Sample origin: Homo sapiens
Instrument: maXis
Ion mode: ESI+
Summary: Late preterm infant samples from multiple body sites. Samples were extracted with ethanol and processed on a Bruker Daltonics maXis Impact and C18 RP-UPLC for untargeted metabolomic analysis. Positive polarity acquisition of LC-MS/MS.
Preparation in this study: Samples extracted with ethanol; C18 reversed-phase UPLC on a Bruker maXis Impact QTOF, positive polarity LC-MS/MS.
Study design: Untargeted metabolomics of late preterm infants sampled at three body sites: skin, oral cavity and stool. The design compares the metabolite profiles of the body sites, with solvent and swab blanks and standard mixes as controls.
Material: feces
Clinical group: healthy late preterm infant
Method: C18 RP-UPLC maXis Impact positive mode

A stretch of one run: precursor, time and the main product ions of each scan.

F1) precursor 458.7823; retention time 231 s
86.098:7.3 / 89.060:8.3 / 133.085:10.2 / 149.058:6.9 / 151.072:5.1 /
153.088:4.2 / 181.049:4.1 / 233.076:100.0 / 234.079:13.0 / 249.143:20.1 /
251.121:5.0 / 251.161:9.9 / 257.133:4.2 / 267.049:5.9 / 385.054:5.1 /
457.233:6.2

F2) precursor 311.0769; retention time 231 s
92.048:21.7 / 108.043:37.5 / 110.059:3.1 / 127.049:4.0 / 141.051:4.0 /
154.059:11.4 / 155.067:7.9 / 156.010:38.5 / 156.075:100.0 / 157.078:6.3 /
173.056:8.1 / 218.020:8.0 / 230.077:4.6 / 245.100:11.0 / 311.077:17.3

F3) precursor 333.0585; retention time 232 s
105.032:25.8 / 149.058:100.0 / 150.061:11.0 / 241.093:6.3 / 255.110:3.5 /
333.059:3.0

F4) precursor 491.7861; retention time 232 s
89.058:99.0 / 102.066:21.3 / 105.031:21.9 / 120.079:36.8 / 133.084:100.0 /
134.088:18.9 / 144.077:46.0 / 149.057:23.2 / 155.102:16.8 / 161.059:17.6 /
177.111:55.1 / 197.010:20.0 / 215.017:19.8 / 217.105:16.8 / 233.078:28.1 /
240.105:16.8 / 241.127:24.7 / 251.086:17.6 / 279.116:18.5 / 281.134:27.9 /
285.058:28.1 / 303.139:29.2 / 311.077:18.7 / 332.070:19.6 / 334.102:22.3 /
385.046:37.0 / 475.160:41.1 / 489.265:43.0

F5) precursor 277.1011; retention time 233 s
95.047:3.1 / 105.033:6.8 / 105.069:2.8 / 116.061:3.1 / 117.067:6.3 /
119.073:3.4 / 120.079:6.0 / 133.089:2.9 / 137.093:2.6 / 144.080:2.9 /
145.063:2.8 / 149.094:2.9 / 160.111:4.8 / 162.090:5.7 / 163.066:3.0 /
165.049:2.7 / 177.112:3.4 / 178.121:3.4 / 178.998:4.4 / 199.072:3.4 /
211.074:17.7 / 213.096:3.5 / 215.020:7.6 / 225.086:12.5 / 232.167:7.7 /
233.165:5.4 / 237.089:9.5 / 277.101:100.0

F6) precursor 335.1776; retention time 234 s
91.054:5.6 / 105.032:25.3 / 106.036:14.0 / 149.012:6.3 / 149.058:87.4 /
150.061:40.1 / 151.062:5.2 / 163.083:5.3 / 178.999:5.7 / 181.044:10.6 /
197.011:10.7 / 210.091:6.7 / 212.100:12.5 / 213.100:10.3 / 215.021:12.2 /
227.088:5.1 / 227.115:21.0 / 228.120:5.6 / 238.081:5.1 / 240.087:15.2 /
241.094:65.4 / 242.099:9.1 / 255.109:100.0 / 256.111:13.5 / 283.106:39.2 /
284.112:8.7 / 301.115:8.9 / 335.178:91.2

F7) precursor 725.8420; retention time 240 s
72.080:8.2 / 86.095:34.1 / 144.081:3.7 / 185.163:100.0 / 186.165:13.1 /
213.157:32.1 / 231.167:7.6 / 277.092:3.6 / 282.174:5.0 / 333.061:5.3 /
392.157:3.2 / 555.181:3.4 / 619.762:3.4 / 653.313:3.6 / 725.844:11.1

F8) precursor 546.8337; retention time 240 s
89.059:5.2 / 133.085:9.2 / 177.110:3.1 / 233.076:15.7 / 337.100:100.0 /
338.104:18.1

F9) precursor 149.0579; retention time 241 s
77.039:18.9 / 95.048:27.9 / 105.033:100.0 / 106.036:9.1 / 149.058:18.3

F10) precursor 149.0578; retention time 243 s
77.038:25.5 / 95.048:42.1 / 105.035:100.0 / 106.036:10.5 / 149.059:15.7

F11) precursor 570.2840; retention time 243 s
156.079:100.0 / 157.082:11.4 / 158.094:3.6 / 183.089:14.6 / 239.115:8.0 /
342.176:15.9 / 343.181:3.5 / 384.186:42.5 / 385.190:10.0 / 570.285:9.0

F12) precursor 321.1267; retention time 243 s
93.069:5.6 / 119.083:5.9 / 123.080:5.7 / 149.056:7.5 / 159.076:4.8 /
161.090:5.1 / 178.997:5.8 / 197.009:5.0 / 215.019:9.4 / 259.094:4.8 /
319.148:5.1 / 321.129:100.0

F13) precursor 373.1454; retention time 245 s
149.058:8.5 / 157.062:7.6 / 171.053:5.4 / 186.062:5.3 / 197.055:19.0 /
198.063:100.0 / 199.066:12.4 / 213.050:3.9 / 214.058:64.9 / 215.060:8.1 /
216.073:8.7 / 216.121:6.8 / 232.068:84.3 / 233.071:6.4 / 241.066:15.9 /
242.053:8.3 / 243.059:4.0 / 259.077:4.9 / 260.063:38.8 / 261.067:5.9 /
282.106:3.4 / 309.132:6.6 / 310.135:6.9 / 327.138:19.1 / 328.143:3.2 /
355.135:91.5 / 356.138:15.1 / 373.150:5.1

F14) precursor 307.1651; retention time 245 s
91.054:8.2 / 105.032:10.0 / 105.069:10.0 / 107.048:77.6 / 107.084:5.5 /
119.084:6.5 / 121.065:5.7 / 125.093:5.0 / 129.067:5.2 / 131.047:100.0 /
132.050:9.6 / 133.063:27.2 / 133.100:5.0 / 137.096:5.7 / 143.084:5.0 /
145.063:14.8 / 147.078:20.4 / 147.115:5.8 / 157.062:8.9 / 157.103:6.2 /
158.071:5.7 / 159.080:26.0 / 161.097:7.6 / 171.112:4.9 / 173.094:36.1 /
187.110:14.2 / 189.125:7.7 / 213.125:6.8

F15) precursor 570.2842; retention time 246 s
129.068:3.8 / 156.079:100.0 / 157.081:17.1 / 158.094:4.3 / 169.081:3.1 /
183.091:18.4 / 184.071:3.5 / 199.104:3.0 / 239.113:6.5 / 251.121:3.2 /
263.097:8.7 / 281.109:12.4 / 291.083:7.6 / 337.100:12.6 / 338.200:3.2 /
342.178:16.3 / 343.173:5.0 / 357.131:4.0 / 365.134:16.6 / 384.184:30.7 /
385.187:10.2 / 398.120:5.3 / 567.311:7.0 / 570.284:10.2

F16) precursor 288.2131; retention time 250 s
85.028:100.0 / 86.031:3.2 / 127.110:4.2 / 144.100:12.5 / 229.140:11.0 /
288.213:22.5

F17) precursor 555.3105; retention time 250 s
86.096:18.1 / 107.048:13.4 / 120.079:5.2 / 129.067:5.2 / 136.073:100.0 /
137.079:6.3 / 149.060:17.0 / 157.100:9.6 / 166.083:7.3 / 175.109:5.4 /
181.050:8.7 / 185.163:13.1 / 199.177:7.4 / 213.159:15.8 / 227.124:7.8 /
249.157:66.4 / 250.159:14.0 / 277.150:39.3 / 278.157:7.0 / 279.166:20.4 /
280.171:8.9 / 326.248:6.0 / 337.098:5.8 / 347.138:5.0 / 552.277:6.7 /
552.315:7.2 / 553.263:8.3 / 553.325:17.7

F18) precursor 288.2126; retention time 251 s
85.027:100.0 / 86.031:4.0 / 127.110:3.9 / 144.100:11.6 / 229.141:9.2 /
288.213:16.9

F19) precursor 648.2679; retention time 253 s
110.069:2.8 / 149.059:2.1 / 156.075:16.0 / 227.111:9.2 / 247.082:2.1 /
303.106:10.3 / 309.082:15.7 / 310.084:2.9 / 326.107:1.9 / 327.092:4.8 /
334.149:2.3 / 337.100:61.6 / 338.102:9.7 / 376.160:3.7 / 394.171:39.5 /
395.172:9.7 / 422.164:5.9 / 505.249:2.7 / 549.237:4.8 / 550.241:2.0 /
576.282:5.0 / 577.234:5.9 / 588.246:2.1 / 602.262:3.8 / 620.273:9.8 /
621.276:3.8 / 630.260:2.2 / 648.268:100.0

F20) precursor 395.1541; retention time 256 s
105.032:20.9 / 129.067:13.4 / 130.064:3.8 / 144.078:7.9 / 146.058:6.1 /
149.012:3.4 / 149.057:100.0 / 150.060:8.6 / 153.091:3.4 / 156.078:75.3 /
157.080:9.5 / 168.077:3.7 / 169.074:3.3 / 175.101:3.3 / 183.088:8.8 /
229.074:3.2 / 229.094:6.3 / 247.078:6.6 / 265.091:7.1 / 303.108:6.1 /
322.138:4.5 / 375.205:6.2 / 393.186:7.3 / 393.219:24.3

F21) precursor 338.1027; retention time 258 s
85.028:19.1 / 105.032:28.4 / 109.063:13.6 / 119.083:23.0 / 120.080:19.4 /
131.001:33.3 / 148.116:17.4 / 149.009:22.3 / 167.020:24.5 / 169.017:19.9 /
193.082:12.8 / 215.020:17.4 / 229.066:12.6 / 335.178:43.4 / 336.180:100.0 /
338.105:71.6

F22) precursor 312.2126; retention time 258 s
85.028:15.0 / 105.032:39.5 / 107.084:3.4 / 109.100:3.5 / 125.094:3.3 /
144.098:3.2 / 149.058:100.0 / 150.060:5.2 / 312.213:3.7

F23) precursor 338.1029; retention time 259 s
85.027:8.4 / 93.069:7.6 / 123.079:9.8 / 130.062:7.9 / 131.001:11.6 /
131.082:8.7 / 133.097:8.0 / 135.080:13.3 / 144.078:11.4 / 149.013:12.9 /
149.054:9.5 / 151.007:11.7 / 163.072:14.6 / 167.017:8.1 / 169.019:13.0 /
169.071:7.1 / 183.088:6.8 / 191.023:6.8 / 197.012:7.5 / 215.020:16.9 /
289.090:10.5 / 335.178:39.6 / 336.182:100.0 / 338.102:44.5

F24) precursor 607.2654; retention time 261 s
85.027:14.1 / 103.038:66.9 / 107.048:30.5 / 109.027:12.9 / 127.037:81.4 /
131.048:9.7 / 133.062:6.3 / 145.048:100.0 / 146.050:5.6 / 147.079:8.7 /
163.058:29.8 / 169.047:14.6 / 173.058:12.6 / 187.057:10.0 / 187.108:10.8 /
189.125:5.9 / 197.057:10.8 / 215.068:5.7 / 229.066:7.1 / 247.076:20.2 /
285.148:5.7 / 307.163:16.8 / 319.164:9.1 / 337.100:10.5 / 349.174:25.4 /
373.174:19.5 / 374.177:5.9 / 391.184:24.4

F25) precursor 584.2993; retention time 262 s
107.047:8.2 / 127.036:8.0 / 156.078:100.0 / 157.082:14.7 / 158.095:3.4 /
183.090:14.2 / 184.094:4.0 / 215.127:5.8 / 239.114:7.9 / 267.153:8.7 /
277.092:4.6 / 337.101:9.4 / 342.177:21.5 / 383.166:3.3 / 398.200:40.3 /
399.205:13.2 / 425.211:3.9 / 504.252:3.1 / 581.284:5.4 / 581.353:7.9 /
582.323:4.9 / 582.358:5.0 / 584.297:12.2

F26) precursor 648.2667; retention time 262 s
110.070:3.5 / 149.058:6.4 / 156.074:12.5 / 184.073:4.4 / 227.111:8.7 /
309.082:15.2 / 327.093:3.4 / 335.175:3.4 / 337.099:100.0 / 338.103:14.2 /
376.161:3.1 / 394.169:35.6 / 395.175:9.2 / 422.167:5.4 / 505.247:3.6 /
549.238:6.1 / 576.277:3.0 / 577.232:5.2 / 602.263:3.8 / 620.272:10.0 /
621.279:4.0 / 648.267:82.6

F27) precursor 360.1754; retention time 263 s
85.025:3.3 / 95.049:4.4 / 105.032:65.9 / 106.037:6.5 / 107.084:3.8 /
127.111:4.0 / 135.079:5.5 / 149.056:6.1 / 163.073:100.0 / 164.075:10.2 /
169.084:3.3 / 179.105:3.2 / 255.110:6.4 / 299.138:4.9

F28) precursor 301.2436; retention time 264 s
81.071:4.8 / 84.080:88.6 / 95.083:9.0 / 105.032:9.0 / 107.084:7.9 /
123.078:5.5 / 129.099:51.2 / 130.085:100.0 / 131.088:8.5 / 147.111:30.7 /
148.114:6.7 / 149.057:7.6 / 155.142:10.4 / 183.092:5.1 / 197.102:7.5 /
211.088:5.9 / 211.122:10.6 / 212.126:11.0 / 225.101:23.5 / 238.218:5.0 /
239.117:18.8 / 240.121:15.9 / 247.082:5.2 / 257.129:8.5 / 261.105:5.0 /
271.143:5.9 / 299.133:39.8 / 301.247:14.5

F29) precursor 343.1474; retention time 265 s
95.086:4.3 / 105.032:96.4 / 106.036:9.0 / 123.077:3.8 / 149.057:3.0 /
149.093:3.5 / 151.108:3.1 / 154.065:3.5 / 156.053:7.2 / 159.115:3.1 /
163.073:100.0 / 163.108:4.5 / 164.075:8.0 / 165.088:3.2 / 184.048:10.2 /
197.008:4.0 / 202.058:27.8 / 212.046:3.2 / 230.054:9.1 / 289.174:3.0 /
297.130:5.8

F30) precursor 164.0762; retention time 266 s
77.038:14.0 / 95.047:30.5 / 105.033:100.0 / 106.037:5.2

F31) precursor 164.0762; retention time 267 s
77.039:21.3 / 95.048:35.0 / 105.034:100.0 / 106.035:9.4

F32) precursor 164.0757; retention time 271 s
77.038:22.9 / 95.048:30.0 / 105.034:100.0 / 106.037:8.4

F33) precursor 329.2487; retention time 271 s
70.065:3.7 / 95.084:3.3 / 105.032:34.4 / 112.086:7.3 / 115.084:3.8 /
116.068:17.7 / 130.096:4.5 / 149.057:100.0 / 149.094:3.9 / 150.061:6.8 /
155.141:4.4 / 158.091:28.2 / 175.115:19.4 / 176.118:3.1 / 215.017:3.4 /
243.055:3.1 / 270.203:13.0 / 312.222:8.1 / 329.248:21.9

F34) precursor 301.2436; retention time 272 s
84.080:100.0 / 85.083:5.8 / 95.082:4.3 / 105.031:18.5 / 129.100:5.0 /
130.084:57.6 / 147.110:14.6 / 163.073:14.7 / 215.019:5.0 / 238.214:5.3 /
301.244:3.5

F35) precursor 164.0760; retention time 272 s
77.038:19.5 / 95.048:27.9 / 105.033:100.0 / 106.036:7.5

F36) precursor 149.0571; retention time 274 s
77.038:25.4 / 95.047:31.2 / 105.033:100.0 / 106.036:12.5 / 149.057:13.8

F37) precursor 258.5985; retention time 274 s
77.036:3.4 / 95.047:3.8 / 105.032:100.0 / 106.036:7.3 / 133.016:3.4 /
160.988:7.7 / 163.072:29.8 / 164.077:5.3 / 178.999:18.3 / 191.057:3.3 /
197.009:27.6 / 215.019:42.6 / 216.023:5.1

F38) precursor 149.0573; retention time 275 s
77.038:31.6 / 95.048:29.9 / 105.034:100.0 / 106.036:11.0 / 149.055:13.6

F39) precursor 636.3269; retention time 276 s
136.073:16.5 / 144.078:19.1 / 145.082:3.8 / 156.078:17.9 / 171.088:3.7 /
183.088:52.4 / 184.091:6.8 / 199.105:3.1 / 261.104:7.8 / 295.161:9.1 /
296.169:5.1 / 299.132:3.2 / 301.149:3.2 / 307.162:5.6 / 313.148:7.4 /
316.160:10.6 / 330.175:9.6 / 342.175:100.0 / 343.179:20.4 / 397.677:4.8 /
398.182:3.1 / 636.328:8.7

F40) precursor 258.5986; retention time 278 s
95.047:3.1 / 105.032:87.5 / 106.035:7.9 / 131.000:3.9 / 160.988:16.9 /
163.072:31.0 / 164.076:4.0 / 178.998:35.8 / 180.000:3.2 / 191.055:4.0 /
197.009:64.5 / 198.011:6.5 / 215.018:100.0 / 216.022:10.5 / 233.028:6.6

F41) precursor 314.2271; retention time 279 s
85.027:97.3 / 86.030:3.5 / 105.032:37.1 / 135.115:9.4 / 144.099:14.1 /
149.057:100.0 / 150.060:10.2 / 153.126:3.9 / 255.154:11.1 / 314.228:22.6

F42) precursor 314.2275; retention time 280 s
79.053:4.3 / 81.069:9.4 / 83.084:3.4 / 85.027:66.2 / 91.053:4.7 /
93.068:5.6 / 95.047:3.3 / 95.084:7.0 / 97.063:4.7 / 105.032:40.8 /
105.067:5.9 / 107.084:8.7 / 109.100:6.5 / 119.083:6.0 / 121.099:4.3 /
123.115:3.6 / 133.099:6.5 / 135.114:6.5 / 144.099:8.4 / 147.114:6.8 /
149.057:100.0 / 149.130:6.0 / 150.060:11.8 / 151.110:4.7 / 165.124:4.2 /
255.154:5.0 / 277.212:5.3 / 314.227:15.0

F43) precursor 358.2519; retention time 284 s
67.055:5.7 / 81.069:38.7 / 85.027:8.7 / 95.083:76.4 / 96.087:4.1 /
99.082:4.4 / 105.032:66.1 / 107.083:5.6 / 109.062:4.0 / 123.079:5.7 /
137.130:72.0 / 138.134:7.4 / 144.100:24.2 / 149.059:4.5 / 149.094:3.8 /
155.140:46.6 / 161.131:8.8 / 163.073:100.0 / 164.076:9.1 / 191.104:4.5 /
217.068:6.6 / 235.085:4.8 / 247.081:12.4 / 285.066:8.6 / 299.177:4.0 /
313.090:4.1 / 351.172:3.9 / 358.254:90.4

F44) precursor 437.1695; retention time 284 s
377.151:6.9 / 435.155:100.0 / 435.232:6.5 / 435.264:13.6 / 437.165:10.8

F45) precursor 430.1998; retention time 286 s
89.057:3.4 / 105.031:11.2 / 113.056:4.4 / 115.037:5.3 / 117.068:3.3 /
131.084:3.1 / 133.099:7.7 / 149.057:100.0 / 150.061:10.5 / 157.099:3.5 /
159.062:3.9 / 175.107:13.8 / 193.083:6.5 / 235.129:27.0 / 236.133:3.9 /
247.115:5.1 / 427.256:4.0

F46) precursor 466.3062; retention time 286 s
133.100:6.0 / 145.098:5.7 / 158.079:22.0 / 159.114:11.4 / 161.130:5.6 /
173.129:5.2 / 185.129:5.2 / 199.145:19.0 / 209.129:20.1 / 211.144:9.2 /
213.160:19.9 / 225.160:5.8 / 227.139:25.8 / 227.176:12.9 / 229.155:5.9 /
241.153:5.4 / 241.191:6.3 / 243.169:5.4 / 293.220:6.4 / 295.200:5.3 /
295.237:6.2 / 319.236:34.6 / 320.240:8.4 / 337.246:82.4 / 338.249:20.5 /
412.277:100.0 / 413.281:30.9 / 430.286:9.3

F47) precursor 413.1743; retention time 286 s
105.031:20.7 / 109.100:3.4 / 113.055:3.8 / 117.067:6.3 / 123.079:4.6 /
131.084:4.1 / 132.009:3.5 / 133.079:3.0 / 133.099:7.3 / 147.114:4.1 /
149.057:100.0 / 150.060:14.1 / 157.099:3.9 / 159.063:4.6 / 159.115:4.4 /
175.108:7.7 / 176.113:3.4 / 193.082:6.1 / 209.123:3.2 / 227.171:3.3 /
235.130:8.1 / 321.242:3.2 / 337.248:4.6 / 339.253:8.2 / 356.282:5.6 /
411.227:3.5

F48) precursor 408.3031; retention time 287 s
100.074:19.4 / 107.084:11.9 / 119.083:10.7 / 133.099:10.6 / 145.099:12.3 /
147.114:11.0 / 157.098:14.6 / 159.114:22.7 / 161.130:11.4 / 171.114:10.7 /
185.129:17.7 / 199.144:33.0 / 209.128:29.5 / 211.144:15.5 / 213.159:33.1 /
225.159:12.8 / 227.139:41.8 / 227.175:18.0 / 229.154:11.5 / 241.190:10.1 /
243.170:9.5 / 295.237:12.8 / 319.236:46.9 / 320.240:12.8 / 337.246:94.2 /
338.251:20.8 / 354.273:100.0 / 355.275:23.3

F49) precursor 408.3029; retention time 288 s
100.074:16.2 / 107.085:11.5 / 119.083:15.1 / 133.099:11.3 / 145.100:15.5 /
147.113:17.1 / 157.098:14.7 / 159.113:28.0 / 161.129:11.6 / 171.114:11.8 /
173.129:11.1 / 183.114:12.4 / 185.128:20.9 / 199.144:38.1 / 209.129:34.4 /
211.143:14.9 / 213.160:36.0 / 225.160:17.7 / 227.139:51.1 / 227.175:22.1 /
241.189:14.4 / 295.237:15.6 / 319.235:45.9 / 320.240:10.8 / 337.247:89.2 /
338.249:25.2 / 354.273:100.0 / 355.275:21.5

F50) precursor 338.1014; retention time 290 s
85.028:30.2 / 93.070:19.1 / 95.084:23.6 / 105.032:56.3 / 119.084:16.4 /
121.101:25.3 / 129.068:16.6 / 131.084:24.2 / 145.098:17.9 / 149.010:37.6 /
149.093:25.7 / 163.071:24.0 / 167.022:27.3 / 175.110:21.8 / 178.996:18.5 /
197.007:18.5 / 215.022:20.7 / 237.070:16.6 / 245.060:27.3 / 263.078:17.4 /
273.093:18.3 / 291.107:38.6 / 336.215:47.2 / 338.099:100.0

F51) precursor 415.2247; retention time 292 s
67.053:4.3 / 79.054:4.4 / 81.070:6.6 / 83.083:22.1 / 91.053:4.4 /
95.084:4.9 / 97.099:59.2 / 107.084:25.5 / 109.100:6.3 / 117.066:5.0 /
123.078:8.0 / 125.094:100.0 / 126.098:6.9 / 133.100:7.1 / 135.078:22.3 /
139.072:4.6 / 143.105:6.4 / 153.089:13.5 / 171.097:39.0 / 172.101:4.4 /
175.110:9.2 / 189.109:49.0 / 227.124:67.6 / 228.126:8.9 / 230.119:6.8 /
245.136:4.9 / 397.218:6.3 / 415.224:38.2
